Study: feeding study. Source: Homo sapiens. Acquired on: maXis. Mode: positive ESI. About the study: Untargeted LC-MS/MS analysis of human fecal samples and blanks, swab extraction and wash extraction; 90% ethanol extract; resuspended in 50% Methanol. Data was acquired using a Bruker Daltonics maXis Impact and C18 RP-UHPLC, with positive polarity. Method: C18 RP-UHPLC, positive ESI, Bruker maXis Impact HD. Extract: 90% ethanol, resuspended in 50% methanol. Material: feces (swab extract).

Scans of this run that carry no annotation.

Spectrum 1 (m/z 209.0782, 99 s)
{98.973, 5.80}
{116.050, 17.88}
{134.059, 21.45}
{144.045, 29.49}
{148.039, 9.25}
{162.055, 100.00}
{163.058, 6.71}
{176.981, 9.12}
{184.971, 5.50}
{194.989, 5.74}

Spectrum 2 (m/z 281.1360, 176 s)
{92.049, 29.57}
{108.045, 54.83}
{123.081, 7.81}
{124.087, 100.00}
{156.012, 36.08}
{186.034, 44.95}
{204.044, 57.76}
{205.046, 8.76}
{213.114, 25.59}
{279.093, 11.31}

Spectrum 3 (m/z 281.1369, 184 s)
{92.051, 29.61}
{108.045, 54.54}
{123.080, 13.49}
{124.086, 100.00}
{156.011, 34.25}
{186.034, 29.42}
{204.044, 52.54}
{213.113, 19.24}
{279.091, 11.35}
{281.136, 11.90}

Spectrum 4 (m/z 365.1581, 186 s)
{123.082, 5.77}
{207.054, 5.26}
{237.111, 5.14}
{305.159, 35.03}
{306.163, 6.54}
{307.151, 6.88}
{309.168, 4.50}
{347.168, 4.59}
{363.164, 100.00}
{365.156, 28.10}

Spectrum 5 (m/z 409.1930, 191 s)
{113.077, 4.66}
{120.081, 7.09}
{181.082, 5.05}
{225.113, 5.97}
{237.111, 6.46}
{253.142, 5.29}
{391.193, 84.28}
{392.198, 6.70}
{407.196, 7.18}
{409.193, 100.00}

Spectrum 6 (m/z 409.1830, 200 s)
{237.112, 2.27}
{251.084, 3.38}
{277.098, 2.11}
{349.183, 31.27}
{350.186, 4.58}
{407.188, 100.00}
{409.185, 32.54}

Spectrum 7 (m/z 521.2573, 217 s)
{133.086, 6.73}
{209.079, 3.09}
{231.055, 3.49}
{249.113, 5.09}
{267.121, 4.46}
{267.159, 3.52}
{277.137, 3.69}
{279.128, 4.06}
{281.136, 9.44}
{521.256, 100.00}

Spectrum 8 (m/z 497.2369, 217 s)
{209.077, 1.88}
{249.111, 1.77}
{253.138, 3.72}
{267.120, 2.74}
{269.137, 2.06}
{277.096, 1.69}
{295.147, 2.20}
{437.232, 4.26}
{495.241, 43.90}
{497.236, 100.00}

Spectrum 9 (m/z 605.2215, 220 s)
{123.043, 5.42}
{139.072, 4.06}
{209.075, 4.56}
{267.156, 5.77}
{268.158, 5.62}
{281.141, 6.17}
{283.154, 5.57}
{307.111, 5.47}
{351.173, 5.36}
{605.220, 100.00}

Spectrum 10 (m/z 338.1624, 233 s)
{97.066, 66.31}
{111.083, 31.52}
{123.080, 30.13}
{139.006, 30.13}
{151.071, 41.09}
{171.034, 36.72}
{183.062, 46.31}
{209.077, 100.00}
{279.158, 30.69}
{281.135, 30.96}

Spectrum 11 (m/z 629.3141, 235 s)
{89.058, 2.26}
{123.041, 2.40}
{267.159, 3.58}
{323.146, 3.41}
{329.158, 5.25}
{341.160, 4.99}
{569.313, 9.56}
{627.234, 2.61}
{627.320, 76.42}
{629.314, 100.00}

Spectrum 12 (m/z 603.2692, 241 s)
{227.059, 39.50}
{228.064, 4.00}
{245.071, 51.95}
{246.074, 3.03}
{263.080, 52.69}
{264.085, 4.32}
{345.153, 3.06}
{415.164, 100.00}
{416.169, 19.75}
{433.179, 4.51}

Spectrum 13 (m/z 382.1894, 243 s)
{72.082, 13.16}
{156.139, 87.50}
{157.139, 9.33}
{183.150, 100.00}
{184.154, 10.61}
{205.131, 11.05}
{209.077, 16.30}
{237.111, 8.69}
{245.067, 14.06}
{382.193, 28.64}

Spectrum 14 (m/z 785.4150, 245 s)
{177.108, 0.77}
{181.085, 0.65}
{785.413, 100.00}

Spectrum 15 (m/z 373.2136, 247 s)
{89.060, 100.00}
{123.081, 18.38}
{133.085, 86.47}
{139.006, 35.86}
{149.096, 20.72}
{151.077, 18.38}
{177.112, 41.63}
{209.075, 23.78}
{303.140, 18.74}
{331.174, 18.20}

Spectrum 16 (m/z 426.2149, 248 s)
{89.060, 4.75}
{180.103, 7.14}
{205.087, 5.53}
{209.076, 4.73}
{305.159, 4.41}
{349.184, 4.77}
{391.195, 4.71}
{423.208, 4.71}
{423.706, 6.43}
{426.214, 100.00}

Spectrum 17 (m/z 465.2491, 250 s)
{89.061, 8.86}
{105.034, 22.89}
{229.045, 13.73}
{233.078, 48.75}
{253.107, 14.21}
{253.141, 30.44}
{273.071, 9.13}
{462.239, 28.91}
{462.742, 16.54}
{465.249, 100.00}

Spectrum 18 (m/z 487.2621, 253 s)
{197.077, 5.39}
{209.078, 7.72}
{223.097, 5.41}
{233.078, 9.97}
{277.100, 6.80}
{279.120, 8.06}
{484.256, 15.82}
{484.300, 6.41}
{484.756, 13.32}
{487.262, 100.00}

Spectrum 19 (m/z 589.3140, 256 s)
{89.060, 3.94}
{133.086, 5.29}
{305.160, 1.91}
{349.183, 2.10}
{393.211, 1.84}
{586.303, 17.52}
{586.804, 9.59}
{587.307, 5.69}
{587.803, 1.71}
{589.312, 100.00}

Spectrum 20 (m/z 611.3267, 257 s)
{89.061, 5.55}
{133.085, 6.37}
{393.211, 2.61}
{437.232, 2.81}
{470.269, 4.69}
{486.264, 4.15}
{608.315, 16.46}
{608.818, 11.39}
{609.325, 6.26}
{611.325, 100.00}

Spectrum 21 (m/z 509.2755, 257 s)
{180.102, 8.02}
{181.085, 9.03}
{209.083, 11.35}
{251.129, 8.27}
{265.107, 8.17}
{267.124, 10.64}
{393.212, 7.87}
{506.765, 10.14}
{507.220, 8.32}
{509.276, 100.00}

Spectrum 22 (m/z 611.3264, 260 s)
{89.061, 2.52}
{133.086, 5.83}
{349.184, 2.03}
{393.210, 2.94}
{437.237, 2.46}
{608.315, 15.10}
{608.817, 9.99}
{609.320, 7.09}
{609.822, 2.08}
{611.325, 100.00}

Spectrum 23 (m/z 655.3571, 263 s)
{89.061, 4.30}
{133.086, 6.86}
{177.114, 1.84}
{349.182, 2.77}
{393.210, 1.85}
{437.235, 1.71}
{652.342, 17.76}
{652.844, 10.59}
{653.343, 5.66}
{655.351, 100.00}

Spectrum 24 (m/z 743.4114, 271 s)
{89.060, 3.94}
{133.086, 8.58}
{261.129, 2.22}
{349.184, 2.38}
{437.236, 2.60}
{481.261, 2.71}
{740.395, 12.10}
{740.896, 13.35}
{741.397, 6.40}
{743.404, 100.00}

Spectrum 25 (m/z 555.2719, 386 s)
{123.040, 41.16}
{137.056, 28.34}
{177.087, 23.22}
{181.082, 36.94}
{193.081, 24.88}
{197.077, 29.66}
{237.110, 32.57}
{239.122, 32.08}
{337.101, 100.00}
{338.106, 24.46}

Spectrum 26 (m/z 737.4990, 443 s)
{123.041, 6.48}
{123.080, 2.90}
{137.057, 5.36}
{197.077, 4.71}
{237.108, 3.28}
{255.117, 4.10}
{267.117, 2.55}
{341.158, 3.11}
{735.372, 2.98}
{737.500, 100.00}

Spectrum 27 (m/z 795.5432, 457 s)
{123.043, 1.95}
{123.081, 1.68}
{137.059, 1.67}
{181.084, 2.23}
{193.081, 1.65}
{209.079, 1.73}
{211.094, 1.95}
{237.109, 1.86}
{251.126, 1.66}
{795.542, 100.00}

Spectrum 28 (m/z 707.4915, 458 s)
{123.041, 1.94}
{137.058, 1.13}
{181.084, 1.23}
{197.081, 1.21}
{209.078, 1.13}
{253.138, 0.93}
{255.119, 1.63}
{329.154, 1.09}
{387.198, 1.02}
{707.490, 100.00}

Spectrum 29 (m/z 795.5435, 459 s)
{123.042, 1.88}
{181.084, 1.67}
{197.078, 2.94}
{209.079, 2.08}
{237.110, 1.54}
{253.105, 1.22}
{255.122, 1.32}
{415.195, 1.51}
{459.225, 1.32}
{795.543, 100.00}

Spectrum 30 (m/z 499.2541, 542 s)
{123.043, 100.00}
{181.085, 59.47}
{195.100, 52.15}
{197.079, 36.77}
{223.094, 32.81}
{237.113, 49.39}
{255.121, 42.82}
{267.122, 38.72}
{295.154, 46.22}
{497.266, 33.03}

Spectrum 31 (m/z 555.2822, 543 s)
{123.042, 100.00}
{123.081, 45.92}
{181.085, 78.86}
{197.080, 43.48}
{209.082, 38.33}
{223.096, 41.70}
{237.112, 46.56}
{295.117, 41.70}
{295.152, 40.70}
{552.639, 47.22}

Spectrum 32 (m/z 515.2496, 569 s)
{123.042, 100.00}
{137.059, 60.42}
{181.086, 95.07}
{195.099, 44.45}
{197.080, 63.29}
{209.078, 54.03}
{237.110, 64.86}
{255.123, 57.34}
{256.266, 47.02}
{267.121, 47.73}

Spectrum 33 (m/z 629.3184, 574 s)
{123.042, 72.71}
{137.058, 61.72}
{181.085, 68.95}
{197.079, 58.59}
{209.080, 53.32}
{237.113, 46.14}
{255.124, 58.06}
{325.164, 50.73}
{329.159, 100.00}
{341.161, 42.70}

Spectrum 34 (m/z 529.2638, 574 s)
{123.042, 100.00}
{181.085, 69.09}
{197.082, 48.19}
{209.080, 57.81}
{211.096, 33.67}
{223.096, 34.96}
{237.112, 37.50}
{255.120, 35.25}
{267.121, 49.78}
{283.115, 31.08}

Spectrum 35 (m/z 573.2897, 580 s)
{123.043, 100.00}
{137.058, 54.25}
{181.085, 63.13}
{195.101, 46.26}
{197.081, 61.91}
{237.111, 46.02}
{255.122, 48.29}
{311.147, 41.24}
{329.158, 88.53}
{571.472, 74.80}

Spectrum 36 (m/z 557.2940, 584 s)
{123.043, 71.24}
{137.058, 57.81}
{181.085, 100.00}
{195.100, 44.65}
{197.080, 49.95}
{209.079, 52.20}
{237.112, 55.32}
{255.121, 59.77}
{295.152, 47.88}
{311.147, 45.87}

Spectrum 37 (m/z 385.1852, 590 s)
{121.063, 22.27}
{123.042, 80.42}
{123.081, 26.64}
{179.069, 21.44}
{181.085, 53.76}
{183.065, 52.34}
{195.102, 19.40}
{197.079, 27.69}
{237.111, 21.50}
{255.123, 100.00}

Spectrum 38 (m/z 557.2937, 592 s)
{123.042, 100.00}
{137.059, 39.16}
{181.084, 65.43}
{195.100, 47.31}
{197.079, 43.24}
{209.080, 43.24}
{223.096, 37.45}
{237.110, 41.48}
{251.127, 39.50}
{295.152, 38.11}

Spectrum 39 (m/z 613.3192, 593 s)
{123.042, 100.00}
{137.058, 76.37}
{181.085, 87.45}
{195.099, 64.06}
{197.080, 81.15}
{209.079, 79.30}
{237.111, 58.98}
{255.121, 57.23}
{311.146, 57.37}
{329.160, 92.33}

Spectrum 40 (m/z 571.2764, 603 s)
{123.042, 100.00}
{137.059, 48.22}
{181.083, 49.29}
{197.080, 71.97}
{209.081, 45.36}
{237.110, 54.79}
{255.122, 38.04}
{267.123, 45.26}
{295.152, 38.50}
{329.160, 60.69}

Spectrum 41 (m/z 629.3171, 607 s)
{123.042, 78.86}
{137.058, 67.04}
{181.085, 57.28}
{195.100, 51.12}
{197.079, 41.16}
{209.080, 40.48}
{255.121, 68.65}
{311.149, 38.82}
{325.162, 40.43}
{329.159, 100.00}

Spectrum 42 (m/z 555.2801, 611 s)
{123.043, 100.00}
{181.084, 82.86}
{193.083, 51.27}
{195.100, 48.54}
{209.080, 64.45}
{237.110, 62.50}
{267.120, 44.34}
{295.153, 67.24}
{552.638, 68.80}
{555.275, 47.34}

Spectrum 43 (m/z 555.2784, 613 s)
{123.043, 100.00}
{123.081, 41.46}
{137.057, 44.36}
{181.084, 62.89}
{195.099, 54.74}
{209.081, 45.14}
{237.111, 53.71}
{251.128, 47.44}
{311.147, 43.58}
{552.637, 75.83}

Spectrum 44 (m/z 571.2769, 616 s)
{123.042, 99.17}
{137.058, 74.95}
{181.085, 86.23}
{195.100, 51.12}
{197.079, 62.06}
{209.080, 68.31}
{237.112, 58.79}
{255.120, 65.62}
{313.165, 63.92}
{329.158, 100.00}

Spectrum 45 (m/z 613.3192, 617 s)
{123.043, 100.00}
{137.058, 56.88}
{181.085, 59.81}
{195.099, 51.32}
{197.079, 50.83}
{209.080, 44.12}
{237.111, 55.18}
{255.121, 55.81}
{295.151, 53.27}
{329.159, 63.96}

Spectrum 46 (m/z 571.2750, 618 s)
{123.042, 92.38}
{137.058, 83.94}
{181.084, 95.07}
{195.099, 66.21}
{197.080, 70.07}
{209.080, 62.65}
{237.111, 51.56}
{255.122, 58.01}
{267.121, 51.61}
{329.157, 100.00}

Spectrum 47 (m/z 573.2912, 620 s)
{123.042, 95.51}
{123.081, 54.20}
{137.058, 47.58}
{181.085, 90.28}
{197.079, 55.08}
{209.079, 66.36}
{255.122, 75.93}
{295.153, 44.26}
{329.160, 100.00}
{571.474, 44.78}

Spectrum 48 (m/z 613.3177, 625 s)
{123.042, 100.00}
{137.058, 45.56}
{181.084, 58.45}
{197.079, 55.71}
{209.079, 55.42}
{237.110, 49.93}
{255.121, 46.14}
{295.152, 52.39}
{311.150, 52.88}
{329.160, 96.34}

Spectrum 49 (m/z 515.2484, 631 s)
{123.042, 100.00}
{123.081, 77.73}
{137.058, 61.87}
{179.069, 36.74}
{181.084, 57.57}
{195.101, 39.99}
{197.080, 44.97}
{209.079, 34.03}
{237.111, 42.63}
{255.122, 66.94}

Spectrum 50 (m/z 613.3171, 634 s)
{123.042, 86.72}
{123.082, 61.47}
{137.058, 56.88}
{181.085, 98.10}
{197.078, 75.49}
{209.079, 54.59}
{237.110, 60.25}
{255.120, 53.91}
{311.147, 94.19}
{329.158, 100.00}

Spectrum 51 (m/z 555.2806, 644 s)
{123.042, 100.00}
{123.081, 64.31}
{124.088, 60.21}
{137.058, 41.58}
{181.085, 55.81}
{195.100, 49.80}
{209.078, 35.38}
{237.111, 48.93}
{295.153, 43.26}
{552.634, 82.86}

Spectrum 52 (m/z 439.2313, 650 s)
{109.101, 35.18}
{121.104, 30.52}
{123.043, 53.22}
{123.081, 83.35}
{124.088, 100.00}
{137.097, 34.20}
{181.084, 28.64}
{193.084, 50.20}
{235.133, 28.69}
{437.221, 39.53}

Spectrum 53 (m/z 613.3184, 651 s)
{123.042, 100.00}
{123.082, 61.33}
{137.058, 52.05}
{181.084, 84.42}
{195.101, 72.02}
{197.079, 47.12}
{255.122, 58.98}
{295.153, 64.89}
{311.147, 48.58}
{329.159, 87.74}

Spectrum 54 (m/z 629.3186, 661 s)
{123.042, 51.61}
{123.080, 62.40}
{181.084, 45.51}
{183.065, 43.87}
{197.081, 55.71}
{209.078, 41.28}
{255.120, 68.75}
{313.163, 44.29}
{323.149, 41.46}
{329.158, 100.00}

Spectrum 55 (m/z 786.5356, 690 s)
{123.043, 12.50}
{124.087, 100.00}
{495.267, 26.81}
{496.271, 12.10}
{551.330, 46.90}
{552.334, 20.19}
{607.392, 48.78}
{608.399, 21.78}
{663.457, 39.65}
{664.458, 20.81}

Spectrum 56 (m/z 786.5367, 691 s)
{123.042, 9.38}
{124.088, 100.00}
{495.269, 34.69}
{496.271, 11.91}
{551.330, 45.68}
{552.333, 14.34}
{607.392, 42.63}
{608.399, 15.50}
{663.455, 36.40}
{664.459, 15.78}

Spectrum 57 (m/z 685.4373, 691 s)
{123.042, 6.54}
{123.081, 4.10}
{137.059, 3.52}
{195.100, 5.43}
{209.081, 3.38}
{255.122, 7.02}
{311.145, 3.62}
{329.158, 8.53}
{369.193, 3.39}
{685.438, 100.00}

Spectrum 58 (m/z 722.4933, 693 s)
{439.202, 18.18}
{495.268, 90.72}
{496.271, 31.03}
{551.331, 100.00}
{552.335, 36.99}
{607.392, 93.90}
{608.397, 41.72}
{663.455, 63.62}
{664.458, 26.32}
{685.440, 31.98}

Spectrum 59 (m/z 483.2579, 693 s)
{123.043, 21.13}
{123.081, 11.36}
{124.087, 100.00}
{125.092, 9.99}
{181.083, 11.73}
{195.100, 12.89}
{237.110, 14.36}
{295.153, 10.91}
{481.238, 10.54}
{483.254, 10.04}

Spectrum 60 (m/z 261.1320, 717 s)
{93.071, 4.00}
{121.063, 5.56}
{123.079, 11.90}
{259.117, 31.13}
{261.131, 100.00}

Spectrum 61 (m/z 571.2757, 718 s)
{123.042, 100.00}
{137.058, 42.41}
{181.084, 51.76}
{197.080, 49.85}
{209.078, 41.46}
{223.096, 35.42}
{237.109, 51.81}
{255.122, 66.11}
{313.161, 51.90}
{329.158, 87.06}

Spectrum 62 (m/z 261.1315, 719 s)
{97.066, 6.05}
{123.082, 12.57}
{131.088, 5.79}
{159.117, 5.52}
{259.115, 12.90}
{261.132, 100.00}

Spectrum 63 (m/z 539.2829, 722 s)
{123.042, 18.55}
{193.085, 17.15}
{195.100, 22.92}
{209.079, 16.86}
{237.111, 24.44}
{267.119, 16.14}
{281.296, 18.15}
{282.281, 100.00}
{283.283, 22.53}
{537.266, 15.66}

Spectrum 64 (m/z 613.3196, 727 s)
{123.042, 81.45}
{137.059, 58.25}
{181.085, 67.09}
{209.079, 64.75}
{237.110, 60.79}
{255.122, 51.76}
{295.153, 63.72}
{311.146, 78.42}
{313.165, 52.49}
{329.158, 100.00}

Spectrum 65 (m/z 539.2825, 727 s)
{123.042, 53.71}
{137.059, 27.44}
{181.083, 55.32}
{195.100, 35.13}
{209.079, 25.29}
{235.132, 29.15}
{237.111, 36.89}
{282.281, 100.00}
{295.153, 29.37}
{539.280, 31.03}

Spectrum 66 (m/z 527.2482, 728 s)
{123.041, 94.58}
{137.056, 35.33}
{181.085, 38.31}
{195.099, 39.67}
{209.080, 100.00}
{237.112, 54.39}
{255.123, 38.16}
{267.123, 64.21}
{281.136, 42.14}
{295.152, 41.14}

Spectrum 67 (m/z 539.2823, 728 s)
{123.043, 60.25}
{181.085, 42.11}
{193.086, 35.69}
{195.100, 33.28}
{209.079, 33.89}
{237.110, 40.28}
{251.126, 46.46}
{282.281, 100.00}
{283.284, 37.30}
{293.138, 29.52}

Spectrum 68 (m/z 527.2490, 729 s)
{123.042, 54.25}
{137.058, 43.46}
{181.085, 78.37}
{195.099, 41.50}
{209.079, 100.00}
{223.096, 40.11}
{237.111, 42.94}
{267.121, 44.14}
{283.117, 46.68}
{295.153, 46.36}

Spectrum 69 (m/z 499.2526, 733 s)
{123.042, 100.00}
{181.085, 78.96}
{195.100, 73.44}
{197.080, 53.61}
{209.078, 57.08}
{223.095, 66.02}
{235.132, 54.54}
{237.111, 91.50}
{255.120, 65.97}
{295.152, 57.67}

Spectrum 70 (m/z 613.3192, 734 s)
{123.042, 92.97}
{137.057, 52.88}
{181.086, 81.93}
{195.101, 54.83}
{197.080, 71.44}
{237.110, 51.51}
{295.152, 61.08}
{311.149, 64.50}
{329.159, 100.00}
{341.156, 49.27}

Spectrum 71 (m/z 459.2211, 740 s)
{123.042, 100.00}
{137.057, 61.38}
{181.084, 42.82}
{183.064, 38.09}
{195.101, 24.51}
{197.079, 54.83}
{209.079, 36.72}
{255.123, 76.42}
{269.135, 39.28}
{329.159, 25.29}

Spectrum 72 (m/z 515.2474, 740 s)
{123.043, 100.00}
{137.057, 49.02}
{181.084, 83.94}
{193.085, 35.99}
{197.079, 62.35}
{209.079, 49.02}
{255.120, 42.72}
{267.121, 42.94}
{325.164, 37.38}
{513.266, 36.94}

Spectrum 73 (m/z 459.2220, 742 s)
{123.042, 58.74}
{137.058, 59.62}
{181.083, 46.36}
{183.064, 35.74}
{195.100, 36.21}
{197.080, 63.04}
{209.081, 37.21}
{237.111, 35.50}
{255.122, 100.00}
{269.137, 40.72}

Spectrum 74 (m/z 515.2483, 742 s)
{123.042, 100.00}
{137.059, 37.16}
{181.084, 39.92}
{183.063, 27.66}
{195.098, 31.88}
{197.079, 35.35}
{209.079, 58.50}
{237.109, 29.79}
{255.120, 53.71}
{267.121, 41.82}

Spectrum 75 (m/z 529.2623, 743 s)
{123.043, 100.00}
{137.058, 39.89}
{181.084, 45.41}
{193.084, 45.97}
{195.099, 53.22}
{197.078, 50.24}
{209.079, 83.94}
{255.120, 49.00}
{267.123, 59.91}
{529.264, 34.69}

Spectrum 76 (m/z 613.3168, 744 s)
{123.042, 100.00}
{137.057, 57.37}
{181.084, 73.83}
{197.080, 47.27}
{209.078, 57.47}
{237.111, 47.22}
{255.122, 62.99}
{295.152, 43.70}
{311.145, 51.17}
{329.159, 84.81}

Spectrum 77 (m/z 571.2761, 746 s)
{123.041, 100.00}
{137.057, 51.37}
{181.084, 50.00}
{195.100, 53.42}
{197.079, 54.98}
{209.079, 64.60}
{237.110, 48.00}
{255.121, 57.32}
{267.120, 45.75}
{329.158, 82.32}

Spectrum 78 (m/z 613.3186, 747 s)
{123.042, 71.97}
{181.084, 49.58}
{197.079, 38.77}
{237.110, 56.59}
{255.121, 37.57}
{295.151, 40.33}
{311.148, 56.25}
{313.163, 48.78}
{329.159, 100.00}
{341.159, 39.58}

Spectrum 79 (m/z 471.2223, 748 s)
{123.042, 100.00}
{181.084, 56.20}
{193.084, 43.87}
{195.100, 31.42}
{197.078, 36.94}
{209.079, 71.78}
{223.095, 31.69}
{237.109, 34.96}
{255.120, 68.26}
{267.121, 60.25}

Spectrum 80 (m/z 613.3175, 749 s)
{123.042, 100.00}
{181.085, 91.16}
{193.085, 43.24}
{195.100, 43.29}
{209.079, 81.20}
{237.110, 45.78}
{295.153, 56.79}
{311.146, 55.08}
{313.163, 41.77}
{329.159, 89.99}

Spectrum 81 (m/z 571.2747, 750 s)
{123.042, 100.00}
{137.058, 49.24}
{181.084, 65.72}
{197.079, 40.45}
{209.080, 40.70}
{237.110, 61.62}
{251.125, 37.23}
{255.121, 62.11}
{295.152, 40.45}
{329.158, 58.74}

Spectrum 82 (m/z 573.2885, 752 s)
{123.042, 94.24}
{137.058, 34.89}
{181.084, 75.73}
{195.100, 50.39}
{197.079, 57.37}
{209.080, 48.80}
{237.110, 39.06}
{255.121, 79.35}
{313.164, 32.25}
{329.158, 100.00}

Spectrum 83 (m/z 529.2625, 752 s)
{123.042, 100.00}
{137.056, 27.08}
{181.083, 52.73}
{195.100, 26.68}
{197.079, 39.01}
{209.079, 43.33}
{255.121, 36.45}
{267.121, 48.93}
{283.116, 31.86}
{529.263, 30.37}

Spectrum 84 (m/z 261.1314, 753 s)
{159.118, 5.13}
{259.116, 24.60}
{261.131, 100.00}

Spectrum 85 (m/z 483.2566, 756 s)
{123.042, 100.00}
{181.084, 76.86}
{195.101, 47.14}
{197.077, 44.87}
{209.079, 59.67}
{223.094, 50.15}
{237.111, 75.00}
{295.154, 47.51}
{481.246, 40.82}
{483.254, 52.34}

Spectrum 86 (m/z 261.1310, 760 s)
{259.118, 26.25}
{261.130, 100.00}

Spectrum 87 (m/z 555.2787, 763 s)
{123.042, 100.00}
{137.058, 42.99}
{181.084, 70.85}
{193.084, 49.34}
{197.080, 44.31}
{209.079, 43.97}
{237.111, 59.38}
{255.123, 48.12}
{552.637, 48.73}
{555.284, 43.31}

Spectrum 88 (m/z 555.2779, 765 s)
{123.042, 100.00}
{137.058, 54.88}
{181.085, 83.40}
{197.080, 52.93}
{209.080, 63.13}
{223.094, 44.58}
{237.111, 76.22}
{251.127, 47.46}
{267.121, 49.83}
{552.638, 84.96}

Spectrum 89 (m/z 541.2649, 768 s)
{123.042, 100.00}
{137.057, 36.21}
{181.084, 61.91}
{193.084, 39.79}
{195.100, 36.55}
{209.078, 48.12}
{223.095, 49.24}
{235.131, 34.28}
{237.111, 57.81}
{295.151, 42.21}

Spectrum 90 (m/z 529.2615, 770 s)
{123.042, 100.00}
{137.057, 35.99}
{181.085, 58.01}
{193.084, 33.86}
{197.078, 36.65}
{209.078, 59.72}
{237.111, 34.67}
{255.120, 33.72}
{267.121, 45.73}
{529.266, 30.88}

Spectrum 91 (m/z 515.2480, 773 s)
{123.042, 94.58}
{137.058, 56.10}
{181.084, 100.00}
{195.099, 61.72}
{197.078, 66.60}
{209.079, 51.95}
{237.110, 82.76}
{255.122, 71.78}
{267.121, 60.50}
{513.264, 41.85}

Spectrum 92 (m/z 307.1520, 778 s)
{123.080, 14.86}
{135.080, 7.55}
{169.047, 9.80}
{179.069, 14.06}
{193.085, 7.49}
{247.096, 14.00}
{249.111, 33.96}
{251.127, 28.42}
{305.159, 100.00}
{307.154, 56.01}

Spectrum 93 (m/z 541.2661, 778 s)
{123.042, 100.00}
{177.090, 49.80}
{181.084, 69.34}
{195.100, 59.23}
{197.078, 57.03}
{209.078, 72.27}
{223.095, 56.10}
{237.110, 79.15}
{295.152, 50.93}
{539.282, 51.81}

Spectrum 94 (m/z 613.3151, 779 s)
{123.042, 100.00}
{137.057, 60.79}
{181.084, 88.38}
{197.079, 67.38}
{209.080, 91.70}
{255.121, 59.72}
{295.153, 58.50}
{311.146, 59.96}
{313.161, 66.31}
{329.157, 92.53}

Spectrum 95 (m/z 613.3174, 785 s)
{123.042, 79.54}
{181.084, 70.26}
{195.099, 60.01}
{197.081, 52.54}
{209.079, 65.04}
{237.110, 73.00}
{255.122, 59.62}
{311.147, 47.95}
{313.163, 53.86}
{329.158, 100.00}
